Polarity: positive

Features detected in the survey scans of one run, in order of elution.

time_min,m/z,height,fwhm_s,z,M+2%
0.92,134.047,6.3e1,5,-,-
0.92,886.258,3.2e1,2,-,-
0.92,129.055,3.1e1,2,-,-
0.92,104.070,3.1e1,6,-,-
0.92,120.068,3.0e1,3,-,-
0.93,835.262,6.6e1,2,-,-
0.93,448.168,4.3e1,3,-,-
0.93,1741.520,4.2e1,2,-,-
0.93,351.074,3.2e1,3,-,-
0.93,1752.560,2.4e1,3,-,-
0.94,217.131,6.4e1,3,-,-
0.94,136.063,6.0e1,3,-,-
0.94,364.066,6.0e1,3,-,-
0.94,322.084,5.9e1,3,-,-
0.94,152.059,5.3e1,3,-,-
0.94,381.545,5.3e1,3,-,-
0.94,645.160,4.6e1,3,-,-
0.94,631.151,3.9e1,3,-,-
0.94,1580.479,3.3e1,3,-,-
0.95,576.097,6.0e1,3,-,-
0.95,396.038,5.6e1,5,-,-
0.96,805.180,4.1e1,6,-,-
0.96,1141.246,3.9e1,4,-,-
0.96,275.993,3.8e1,4,-,-
0.96,799.130,4.8e1,6,-,-
0.97,157.013,2.5e1,4,-,-
0.98,227.023,4.5e1,4,-,-
0.98,501.033,4.1e1,7,-,-
0.98,455.109,3.8e1,4,-,-
0.99,169.014,4.8e1,4,-,-
0.99,569.115,2.6e1,2,-,-
0.99,212.849,2.5e1,5,-,-
1.00,210.943,2.9e1,9,-,-
1.00,607.091,2.7e1,4,-,-
1.01,565.060,3.2e1,5,-,-
1.01,591.008,1.9e1,5,-,-
1.01,898.072,2.1e1,4,-,-
1.01,230.989,2.1e1,5,-,-
1.01,561.047,1.6e1,7,-,-
1.02,174.894,3.5e1,5,-,-
